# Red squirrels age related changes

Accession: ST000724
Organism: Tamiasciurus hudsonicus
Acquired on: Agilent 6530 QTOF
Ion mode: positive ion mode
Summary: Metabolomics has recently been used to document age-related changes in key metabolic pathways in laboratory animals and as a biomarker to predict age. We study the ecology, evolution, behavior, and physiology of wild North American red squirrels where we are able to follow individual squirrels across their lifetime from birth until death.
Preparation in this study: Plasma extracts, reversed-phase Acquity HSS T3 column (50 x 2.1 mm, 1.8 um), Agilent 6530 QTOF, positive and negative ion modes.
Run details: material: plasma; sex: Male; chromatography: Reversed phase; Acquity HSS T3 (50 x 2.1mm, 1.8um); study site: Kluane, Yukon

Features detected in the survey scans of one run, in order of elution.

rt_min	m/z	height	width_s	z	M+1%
23.23	910.568	3.3e3	13	-	-
23.23	915.539	3.3e3	5	-	-
23.23	821.575	1.4e4	4	-	-
23.23	382.226	6.3e3	4	-	-
23.23	832.039	4.4e3	5	1	81
23.23	421.259	3.3e3	4	-	-
23.24	323.225	6.2e3	3	1	25
23.24	824.043	5.7e3	5	-	-
23.24	364.252	4.8e3	3	-	-
23.24	809.544	4.1e3	6	2	68
23.24	415.258	3.4e3	6	-	-
23.25	438.266	4.4e3	4	-	-
23.25	378.781	3.6e3	5	2	52
23.27	816.042	4.0e3	7	-	-
23.27	802.035	3.8e3	3	-	-
23.28	406.757	2.1e4	4	-	-
23.28	417.752	5.2e3	9	2	59
23.28	894.557	4.8e3	4	-	-
23.28	407.753	4.7e3	4	-	-
23.28	825.032	3.3e3	16	-	-
23.28	850.581	1.3e4	5	-	-
23.28	814.024	3.1e3	4	-	-
23.30	360.324	1.4e4	3	1	28
23.30	435.758	3.8e3	5	-	-
23.31	780.544	6.3e3	8	1	49
23.31	602.416	5.6e3	3	1	39
23.31	369.156	4.9e3	5	-	-
23.31	438.261	4.8e3	10	-	-
23.31	857.037	3.9e3	15	-	-
23.31	413.342	3.7e3	4	-	-
23.31	420.765	3.4e3	13	-	-
23.32	847.556	7.0e3	5	-	-
23.32	438.758	5.6e3	10	-	-
23.32	913.515	4.9e3	4	1	66
23.32	829.057	4.0e3	5	1	72
23.33	782.567	1.9e4	6	1	50
23.33	821.584	1.8e4	4	-	-
23.33	838.056	1.1e4	4	-	-
23.33	628.935	5.7e3	4	2	92
23.33	847.045	4.1e3	7	1	86
23.33	827.042	3.7e3	8	-	-
23.33	637.924	3.6e3	3	2	74
23.33	261.175	3.1e3	3	-	-
23.33	837.047	1.0e4	9	-	-
23.33	815.035	6.8e3	5	-	-
23.33	386.778	3.4e3	4	2	54
23.34	420.269	3.6e3	11	-	-
23.34	857.044	3.4e3	6	-	-
23.35	628.430	4.0e3	4	-	-
23.36	606.448	1.2e4	3	1	37
23.37	321.279	2.0e4	4	1	25
23.37	770.535	1.8e4	4	1	47
23.37	860.591	1.5e4	10	1	55
23.37	436.258	3.1e3	19	-	-
23.38	835.548	1.6e4	5	2	78
23.38	845.579	1.6e4	6	-	-
23.38	367.141	1.1e4	7	1	22
23.38	845.034	5.8e3	6	1	75
23.38	449.264	4.5e3	12	-	-
23.38	838.036	3.5e3	9	-	-
23.38	756.531	3.6e3	4	-	-
23.39	175.622	7.8e3	3	2	22
23.41	814.032	8.9e3	6	-	-
23.41	351.148	5.2e3	8	1	25
23.41	716.484	3.8e3	5	-	-
23.42	405.751	1.8e4	7	2	48
23.42	435.752	5.7e3	6	-	-
23.42	823.028	3.6e3	16	-	-
23.42	824.025	3.4e3	9	-	-
23.43	788.576	1.8e4	6	1	50
23.43	776.576	1.2e4	6	-	-
23.43	828.043	4.1e3	16	-	-
23.43	770.556	5.8e3	3	-	-
23.43	900.548	3.8e3	13	-	-
23.44	811.564	6.0e3	9	-	-
23.45	440.771	1.1e4	4	-	-
23.45	669.472	8.8e3	6	1	47
23.45	849.046	3.9e3	14	-	-
23.45	909.634	3.7e3	2	-	-
23.45	899.544	3.5e3	5	-	-
23.45	890.569	3.3e3	6	-	-
23.45	889.570	3.3e3	9	-	-
23.46	862.563	1.8e4	4	1	55
23.46	673.505	5.4e3	17	1	53
23.46	910.579	5.2e3	9	1	67
23.46	439.762	3.6e3	5	2	71
23.46	906.554	3.4e3	10	1	66
23.46	450.767	3.2e3	5	2	65
23.47	847.574	9.3e3	6	-	-
23.47	875.599	7.3e3	4	-	-
23.47	760.569	5.0e3	6	1	51
23.47	756.528	4.2e3	10	-	-
23.47	897.767	3.2e3	8	-	-
23.48	441.777	6.8e3	6	-	-
23.48	869.583	5.2e3	10	-	-
23.48	661.525	3.7e3	3	-	-
23.48	778.560	3.5e3	8	-	-
23.48	418.759	1.7e4	6	-	-
23.48	430.771	1.1e4	5	2	50
23.48	855.569	5.6e3	7	-	-
23.48	431.279	5.6e3	6	-	-
23.48	442.291	5.3e3	6	1	28
23.48	827.038	5.2e3	11	-	-
23.48	785.566	4.3e3	4	-	-
23.48	691.535	3.2e3	3	1	48
23.49	441.292	1.1e4	6	-	-
23.49	419.270	8.4e3	6	-	-
23.49	316.252	3.4e3	2	-	-
23.49	369.352	3.3e3	12	-	-
23.49	733.539	3.2e3	4	-	-
23.50	594.449	1.2e4	3	1	33
23.50	168.117	1.0e4	3	-	-
23.50	188.630	7.2e3	4	-	-
23.50	435.759	5.0e3	3	-	-
23.50	436.752	4.8e3	10	-	-
23.50	453.335	4.0e3	3	-	-
23.50	790.564	3.8e3	6	-	-
23.50	689.510	3.5e3	3	1	52
23.50	415.357	3.2e3	4	-	-
23.51	541.353	6.7e3	3	1	32
23.51	718.503	5.0e3	3	-	-
23.51	420.274	4.7e3	7	-	-
23.51	943.525	3.6e3	6	1	73
23.51	877.587	3.2e3	3	-	-
23.52	809.561	6.5e3	11	-	-
23.52	525.364	5.3e3	2	-	-
23.52	399.326	5.0e3	3	-	-
23.52	645.486	3.9e3	3	1	44
23.53	445.366	1.8e4	3	1	33
23.53	861.580	3.8e3	10	-	-
23.53	831.582	7.6e3	18	-	-
23.53	437.759	6.1e3	6	2	50
23.53	850.053	3.6e3	16	-	-
23.54	428.770	2.0e4	5	2	50
23.54	463.377	8.6e3	3	1	31
23.54	758.547	7.5e3	7	-	-
23.55	838.060	1.2e4	3	1	46
23.55	378.729	6.9e3	3	2	47
23.55	435.777	5.5e3	5	-	-
23.55	358.713	3.9e3	5	2	45
23.57	902.551	3.5e3	4	-	-
23.58	393.299	3.1e3	7	-	-
23.58	830.582	1.6e4	14	-	-
23.58	829.569	1.5e4	5	2	76
23.58	829.051	4.4e3	9	-	-
23.58	840.050	3.2e3	8	-	-
23.59	421.770	9.5e3	5	2	33
23.59	822.066	9.0e3	4	-	-
23.59	831.059	6.5e3	5	1	51
23.60	742.540	6.9e3	6	1	53
23.60	897.528	6.2e3	6	1	73
23.60	392.798	5.7e3	6	-	-
23.60	806.586	4.1e3	3	-	-
23.61	651.960	3.8e3	3	2	107
23.61	892.573	3.5e3	14	-	-
23.61	271.680	3.1e3	4	-	-
23.61	707.567	3.1e3	6	-	-
23.62	783.559	4.7e3	9	-	-
23.62	411.771	3.5e3	4	-	-
23.62	904.534	3.4e3	14	1	60
23.62	892.562	3.3e3	8	1	64
23.63	886.560	3.2e3	13	1	75
23.63	842.056	4.5e3	14	-	-
23.63	833.579	4.4e3	8	-	-
23.63	873.590	4.2e3	7	-	-
23.63	807.559	3.4e3	32	-	-
23.64	808.577	1.6e4	6	1	53
23.64	876.574	9.7e3	4	1	57
23.64	847.578	7.6e3	8	-	-
23.64	655.491	6.4e3	4	1	52
23.64	888.571	5.1e3	8	1	65
23.64	406.760	4.6e3	6	2	54
23.64	811.582	4.1e3	10	-	-
23.64	367.335	4.0e3	4	-	-
23.64	861.570	3.4e3	9	-	-
23.65	432.773	7.4e3	10	2	64
23.65	758.561	5.9e3	4	-	-
23.65	882.550	4.3e3	13	1	63
23.65	651.460	4.0e3	6	-	-
23.65	760.557	3.9e3	12	1	57
23.65	143.031	3.1e3	18	-	-
23.66	697.526	1.4e4	4	1	45
23.66	672.488	1.0e4	4	-	-
23.66	874.582	7.6e3	6	1	54
23.66	896.564	3.8e3	3	-	-
23.66	631.491	3.5e3	3	-	-
23.66	884.560	3.2e3	5	-	-
23.67	705.554	1.2e4	3	1	41
23.67	812.579	6.0e3	16	-	-
23.67	357.249	5.3e3	4	2	47
23.67	727.537	3.3e3	4	-	-
23.68	819.560	1.5e4	8	-	-
23.68	400.794	1.1e4	4	2	51
23.68	182.967	4.7e3	11	-	-
23.68	759.555	3.7e3	12	-	-
23.68	830.044	3.1e3	8	1	77
23.69	834.586	6.9e3	13	-	-
23.69	853.575	5.4e3	20	-	-
23.69	928.535	5.3e3	12	1	48
23.69	884.544	4.1e3	5	1	65
